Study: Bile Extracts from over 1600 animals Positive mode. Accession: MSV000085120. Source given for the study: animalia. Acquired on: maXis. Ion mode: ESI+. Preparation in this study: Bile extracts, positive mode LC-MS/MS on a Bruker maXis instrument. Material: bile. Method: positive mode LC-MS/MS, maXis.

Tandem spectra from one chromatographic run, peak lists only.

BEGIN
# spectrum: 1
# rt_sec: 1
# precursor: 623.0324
m/z|rel_int %
540.006|100
623.031|97
477.987|42
558.015|35
475.996|21
393.965|21
455.986|21
415.972|17
413.974|15
541.005|12
331.953|11
351.957|8
290.930|6
289.946|6
END

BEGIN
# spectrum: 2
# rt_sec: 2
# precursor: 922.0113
m/z|rel_int %
922.019|100
644.028|3
449.590|3
END

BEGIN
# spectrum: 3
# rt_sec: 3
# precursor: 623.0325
m/z|rel_int %
540.007|100
623.031|87
477.989|39
558.018|28
393.971|19
475.991|18
455.987|16
541.007|12
415.973|12
413.978|12
331.956|11
351.961|9
289.944|8
478.993|6
END

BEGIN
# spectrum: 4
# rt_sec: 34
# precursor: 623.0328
m/z|rel_int %
540.007|100
623.033|99
477.990|34
558.020|33
393.969|23
455.985|20
475.993|20
415.973|16
331.952|14
413.978|12
541.009|12
351.961|10
289.943|7
287.947|6
END

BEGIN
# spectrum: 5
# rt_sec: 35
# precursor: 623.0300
m/z|rel_int %
540.006|100
623.034|89
477.988|42
558.017|35
475.997|27
393.969|25
455.988|23
413.975|17
331.954|15
541.010|15
415.973|13
351.954|8
457.984|8
289.943|6
END

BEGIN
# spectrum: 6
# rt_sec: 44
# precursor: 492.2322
m/z|rel_int %
201.125|100
177.088|29
175.076|19
229.117|15
147.077|13
228.098|9
253.132|8
298.150|7
246.113|7
316.172|7
270.108|7
156.098|6
187.062|6
263.100|6
END

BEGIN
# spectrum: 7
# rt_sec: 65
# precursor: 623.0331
m/z|rel_int %
540.005|100
623.032|87
477.989|43
558.016|34
393.971|23
455.986|23
475.992|22
413.978|15
415.971|15
541.010|12
331.954|11
351.962|8
289.946|8
457.984|6
END

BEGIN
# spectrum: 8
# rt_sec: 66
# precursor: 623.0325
m/z|rel_int %
540.006|100
623.032|98
477.991|41
558.017|35
475.992|25
393.969|22
455.984|22
415.972|15
331.953|14
413.976|14
541.007|12
351.961|11
289.944|10
478.981|6
END

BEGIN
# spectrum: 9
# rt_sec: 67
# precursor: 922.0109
m/z|rel_int %
922.014|100
402.137|4
644.023|3
273.080|3
790.004|3
298.115|3
END

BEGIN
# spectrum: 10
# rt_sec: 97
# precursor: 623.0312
m/z|rel_int %
540.005|100
623.031|91
477.990|39
558.018|37
475.996|29
393.970|27
455.986|24
413.976|19
541.007|15
415.971|14
331.953|14
351.962|9
289.948|8
457.982|7
END

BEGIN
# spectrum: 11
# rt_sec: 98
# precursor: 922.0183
m/z|rel_int %
922.008|100
622.029|4
789.992|3
565.972|3
677.898|2
302.147|2
274.902|2
END

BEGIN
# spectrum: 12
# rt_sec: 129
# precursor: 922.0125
m/z|rel_int %
922.011|100
317.036|3
790.045|3
END

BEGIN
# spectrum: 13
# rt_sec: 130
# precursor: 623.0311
m/z|rel_int %
540.007|100
623.033|99
477.990|44
558.017|37
475.993|26
393.971|24
455.988|20
413.976|15
541.014|14
415.970|13
331.952|13
351.960|9
457.986|8
353.955|6
END

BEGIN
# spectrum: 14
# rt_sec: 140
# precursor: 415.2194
m/z|rel_int %
201.123|100
136.067|45
162.042|37
116.074|23
229.116|21
187.110|18
202.131|13
281.102|8
184.100|7
300.158|5
137.051|5
272.155|5
282.089|5
331.218|5
END

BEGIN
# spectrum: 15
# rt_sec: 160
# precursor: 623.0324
m/z|rel_int %
623.033|100
540.006|95
477.990|43
558.015|33
455.989|24
475.996|23
393.971|21
415.971|17
331.954|16
413.976|16
541.007|11
351.959|8
289.944|8
353.953|6
END

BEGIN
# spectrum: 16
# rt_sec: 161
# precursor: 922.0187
m/z|rel_int %
301.074|100
922.015|68
302.077|21
303.082|5
644.008|3
225.986|3
344.148|3
304.065|2
162.026|2
208.015|2
226.025|2
319.083|2
END

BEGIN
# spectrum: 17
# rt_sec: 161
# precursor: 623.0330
m/z|rel_int %
540.006|100
623.031|90
477.990|42
558.019|36
475.994|22
393.968|21
455.986|17
413.975|16
415.972|14
331.952|12
541.010|11
289.946|9
457.982|8
351.960|7
END

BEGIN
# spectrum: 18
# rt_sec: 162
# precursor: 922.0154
m/z|rel_int %
301.072|100
922.021|78
302.072|11
303.078|5
301.004|5
226.029|4
301.141|3
302.025|3
789.988|3
677.998|3
333.124|2
306.118|2
END

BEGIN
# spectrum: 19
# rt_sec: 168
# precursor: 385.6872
m/z|rel_int %
201.124|100
227.111|47
110.073|35
156.100|15
141.102|11
184.095|11
166.063|9
166.091|8
327.080|8
181.111|7
202.126|7
203.064|7
209.104|6
251.145|6
END

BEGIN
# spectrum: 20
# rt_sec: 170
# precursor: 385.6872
m/z|rel_int %
201.124|100
110.073|66
227.113|61
183.115|19
184.097|17
202.128|17
156.104|13
203.064|13
141.107|12
228.120|12
229.122|12
251.143|11
340.186|11
209.105|8
END

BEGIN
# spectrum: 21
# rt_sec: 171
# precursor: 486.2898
m/z|rel_int %
183.151|100
286.174|64
157.100|25
211.142|18
189.121|15
211.116|8
373.215|8
114.069|8
287.168|8
201.124|7
185.088|6
483.216|6
269.167|6
154.151|6
END

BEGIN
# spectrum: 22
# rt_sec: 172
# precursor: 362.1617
m/z|rel_int %
201.123|100
116.074|19
202.122|17
245.080|14
156.102|9
287.110|9
167.079|8
328.092|8
328.120|8
229.110|7
287.089|7
217.072|7
156.083|7
141.100|7
END

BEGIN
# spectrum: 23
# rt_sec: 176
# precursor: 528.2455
m/z|rel_int %
120.082|100
165.105|55
276.134|20
166.099|14
186.092|13
363.163|13
242.081|11
121.084|11
259.104|10
165.075|9
346.148|7
171.080|7
170.093|6
188.105|6
END

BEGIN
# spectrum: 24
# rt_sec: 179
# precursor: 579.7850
m/z|rel_int %
214.122|100
189.125|42
245.078|34
344.144|30
557.260|29
315.130|28
197.092|26
202.084|25
343.154|22
313.180|20
186.127|18
414.200|18
102.054|18
458.174|18
END

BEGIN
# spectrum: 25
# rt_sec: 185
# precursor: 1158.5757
m/z|rel_int %
1158.577|100
557.257|66
656.333|46
1083.518|32
970.461|30
899.408|28
1083.563|25
602.311|24
428.224|23
971.469|19
1084.542|18
458.189|16
656.260|15
657.331|15
END

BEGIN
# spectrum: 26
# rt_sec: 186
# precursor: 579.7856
m/z|rel_int %
214.120|100
189.124|53
244.093|41
344.149|36
557.267|32
458.186|29
315.128|24
313.184|23
428.211|22
185.127|19
245.080|19
186.128|18
157.137|17
329.146|16
END

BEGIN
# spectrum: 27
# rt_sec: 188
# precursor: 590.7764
m/z|rel_int %
214.118|100
186.126|39
189.123|34
197.092|25
169.096|20
525.227|18
215.122|14
313.175|12
185.135|10
426.153|8
458.194|8
251.108|8
183.116|8
411.199|8
END

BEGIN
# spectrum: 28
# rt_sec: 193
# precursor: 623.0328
m/z|rel_int %
540.007|100
623.033|91
477.991|46
558.016|31
393.969|25
455.987|22
475.993|22
415.976|14
413.976|14
331.951|12
541.008|10
289.944|9
351.959|7
457.981|7
END

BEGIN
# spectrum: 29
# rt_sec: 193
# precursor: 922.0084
m/z|rel_int %
922.019|100
677.973|5
301.140|4
627.629|3
578.206|3
637.367|3
301.089|3
366.224|3
549.245|3
363.144|3
587.199|3
END

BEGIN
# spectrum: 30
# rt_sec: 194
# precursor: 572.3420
m/z|rel_int %
143.119|100
171.113|94
304.146|93
189.123|68
286.143|50
403.221|48
240.137|47
173.056|37
214.120|32
270.181|31
172.075|30
132.102|24
185.169|23
268.135|21
END

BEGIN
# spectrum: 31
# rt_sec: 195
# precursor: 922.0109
m/z|rel_int %
922.013|100
235.114|3
656.070|3
410.123|3
619.215|3
528.055|2
305.135|2
192.070|2
565.923|2
END

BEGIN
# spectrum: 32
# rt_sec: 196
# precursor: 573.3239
m/z|rel_int %
143.120|100
171.115|61
304.147|48
240.139|44
403.220|28
286.138|26
189.122|24
173.060|23
132.101|21
215.105|15
145.062|15
268.131|14
270.181|11
343.157|10
END

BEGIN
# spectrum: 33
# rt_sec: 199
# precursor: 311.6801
m/z|rel_int %
126.025|100
108.009|14
197.122|14
128.033|10
136.051|10
120.083|9
149.125|8
254.190|7
250.182|6
133.106|6
128.006|6
278.957|6
308.237|6
242.041|6
END

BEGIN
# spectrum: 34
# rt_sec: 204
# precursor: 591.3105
m/z|rel_int %
591.310|100
466.296|31
467.283|14
573.313|9
448.281|7
573.271|5
272.122|5
466.231|5
120.083|4
168.109|4
185.172|4
195.051|4
467.246|4
213.154|3
END

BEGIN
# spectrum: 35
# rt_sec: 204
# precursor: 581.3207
m/z|rel_int %
213.162|100
185.167|69
458.319|24
237.118|24
136.077|24
312.207|18
286.144|17
183.110|15
312.232|15
175.122|14
235.122|14
186.174|11
284.148|11
404.227|11
END

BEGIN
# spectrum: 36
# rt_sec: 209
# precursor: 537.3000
m/z|rel_int %
537.297|100
412.284|47
519.294|13
394.276|12
413.293|10
180.142|7
120.088|6
215.136|5
114.094|4
412.174|4
235.141|4
504.247|3
126.026|3
270.081|3
END

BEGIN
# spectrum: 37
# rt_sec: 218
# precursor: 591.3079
m/z|rel_int %
591.307|100
466.289|39
467.290|13
136.077|6
228.171|6
233.139|5
217.112|5
448.292|5
566.213|5
130.065|5
168.103|5
110.078|5
263.109|4
267.108|4
END

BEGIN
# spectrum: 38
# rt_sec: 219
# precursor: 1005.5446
m/z|rel_int %
531.259|100
532.256|51
284.139|50
312.228|47
213.161|38
248.124|38
513.248|25
1005.555|23
385.184|22
694.331|22
695.336|19
312.187|17
531.168|17
256.139|15
END

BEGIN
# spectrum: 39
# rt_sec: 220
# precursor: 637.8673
m/z|rel_int %
227.176|100
199.183|61
326.244|42
199.146|16
228.179|11
171.151|10
327.244|9
200.188|9
425.316|8
136.077|8
213.163|7
362.208|7
175.121|6
397.318|6
END

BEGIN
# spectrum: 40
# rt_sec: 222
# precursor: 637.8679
m/z|rel_int %
227.175|100
199.180|89
326.238|42
199.146|22
136.078|19
213.161|18
200.186|15
425.302|15
228.182|14
312.218|13
387.203|12
175.117|12
284.143|10
602.031|10
END

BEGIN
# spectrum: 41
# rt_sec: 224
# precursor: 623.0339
m/z|rel_int %
540.006|100
623.031|97
477.988|44
558.019|33
393.968|26
475.996|22
455.988|22
415.971|17
413.975|16
541.005|13
331.956|11
351.959|8
457.987|7
290.925|7
END

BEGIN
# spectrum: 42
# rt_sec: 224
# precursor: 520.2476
m/z|rel_int %
237.123|100
235.119|45
136.078|31
110.074|17
238.130|16
192.102|15
285.130|15
257.142|13
382.188|13
166.064|12
207.123|10
193.101|9
265.117|9
283.145|8
END

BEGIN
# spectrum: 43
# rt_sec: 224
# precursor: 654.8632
m/z|rel_int %
213.161|100
185.169|84
214.164|23
312.216|23
136.077|21
186.174|16
171.146|12
551.307|11
235.145|9
284.130|9
417.694|9
312.181|9
227.174|8
313.227|8
END

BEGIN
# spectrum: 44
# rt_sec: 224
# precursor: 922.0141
m/z|rel_int %
922.013|100
334.145|30
497.203|8
489.307|6
588.377|5
199.143|5
588.336|4
261.123|4
301.139|4
333.234|4
659.192|4
326.228|3
357.238|3
520.227|3
END

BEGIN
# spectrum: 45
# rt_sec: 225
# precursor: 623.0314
m/z|rel_int %
540.006|100
623.033|89
477.989|42
558.018|34
475.993|25
393.969|25
455.987|18
413.975|16
331.954|14
415.974|14
541.012|11
351.964|8
289.941|7
457.980|6
END

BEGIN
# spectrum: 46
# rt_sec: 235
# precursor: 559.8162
m/z|rel_int %
227.176|100
199.181|79
248.122|74
147.078|64
326.244|50
284.137|47
130.054|46
256.144|37
531.259|26
385.188|23
159.093|22
199.143|21
230.114|19
136.076|17
END

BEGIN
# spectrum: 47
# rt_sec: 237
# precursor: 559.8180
m/z|rel_int %
227.177|100
213.162|55
199.182|53
248.126|50
147.077|47
326.243|39
284.136|36
185.165|28
159.095|24
256.149|21
200.184|18
385.190|16
186.170|16
199.147|15
END

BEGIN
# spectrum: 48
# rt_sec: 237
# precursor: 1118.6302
m/z|rel_int %
531.259|100
694.330|26
532.243|26
1118.617|20
425.308|14
385.188|13
326.244|12
489.313|11
517.262|11
248.125|11
695.313|9
588.346|8
327.254|8
560.379|8
END

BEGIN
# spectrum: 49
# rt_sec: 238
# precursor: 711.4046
m/z|rel_int %
227.177|100
199.180|46
326.239|29
425.310|17
228.179|16
228.155|12
213.156|11
283.244|11
489.317|11
312.232|10
687.367|9
327.240|9
551.299|9
397.307|8
END

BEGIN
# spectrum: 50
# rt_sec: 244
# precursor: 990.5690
m/z|rel_int %
403.199|100
326.243|79
284.139|68
227.172|42
404.196|41
425.319|37
566.249|26
376.220|21
489.308|20
475.299|19
263.139|18
990.564|18
560.266|17
312.224|16
END

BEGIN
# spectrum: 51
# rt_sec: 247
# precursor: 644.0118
m/z|rel_int %
641.323|100
642.329|70
552.232|27
516.289|24
516.312|22
517.328|15
218.117|14
570.242|11
518.247|10
553.231|9
570.211|9
602.028|9
126.027|8
623.306|8
END

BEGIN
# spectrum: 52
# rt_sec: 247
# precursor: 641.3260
m/z|rel_int %
641.321|100
516.303|33
552.220|17
570.225|13
498.298|10
602.034|10
462.223|9
623.274|8
623.314|8
187.101|7
208.068|7
499.309|7
516.240|7
552.095|7
END

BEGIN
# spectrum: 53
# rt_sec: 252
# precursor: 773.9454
m/z|rel_int %
462.266|100
480.277|41
463.269|30
498.287|28
337.252|15
481.280|13
516.297|10
464.269|9
499.291|8
338.255|4
482.276|4
517.301|3
319.241|3
500.290|3
END

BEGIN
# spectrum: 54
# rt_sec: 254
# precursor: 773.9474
m/z|rel_int %
462.266|100
480.276|41
463.269|29
498.287|26
337.252|16
481.280|13
516.297|10
464.268|8
499.291|8
338.256|4
482.279|4
517.303|3
319.241|3
500.288|3
END

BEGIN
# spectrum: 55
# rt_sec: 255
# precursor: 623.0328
m/z|rel_int %
540.006|100
623.031|99
477.989|35
558.017|33
393.968|22
475.994|21
455.986|19
413.977|13
415.969|13
541.012|12
331.953|11
351.958|8
457.987|6
289.940|6
END

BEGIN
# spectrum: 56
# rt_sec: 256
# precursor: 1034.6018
m/z|rel_int %
462.266|100
480.276|47
463.269|32
498.287|30
481.280|16
337.252|13
516.297|11
464.267|10
499.291|10
1031.595|6
482.277|5
517.301|4
338.255|4
1032.599|4
END

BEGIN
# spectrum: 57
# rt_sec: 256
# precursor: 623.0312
m/z|rel_int %
540.006|100
623.032|95
477.989|41
558.018|32
393.970|27
475.996|23
455.986|21
413.975|16
415.970|15
541.012|13
331.953|12
351.960|11
289.943|9
457.982|7
END

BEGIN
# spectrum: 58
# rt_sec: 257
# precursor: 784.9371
m/z|rel_int %
538.280|100
462.265|81
480.278|33
539.283|28
463.272|28
520.266|22
498.284|20
337.252|18
481.276|12
540.277|10
502.261|8
499.290|8
413.264|7
464.267|7
END

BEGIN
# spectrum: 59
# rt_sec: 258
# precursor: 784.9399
m/z|rel_int %
462.264|100
538.279|98
480.277|42
539.284|29
463.269|26
520.271|22
498.286|20
337.250|13
481.274|10
540.282|9
516.296|9
464.271|9
413.263|8
502.250|8
END

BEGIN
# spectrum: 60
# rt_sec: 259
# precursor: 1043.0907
m/z|rel_int %
538.280|100
462.267|67
498.288|64
480.277|58
516.297|37
1031.599|34
539.284|28
463.271|21
1032.603|20
499.288|19
481.280|15
517.301|12
1033.579|10
498.223|10
END
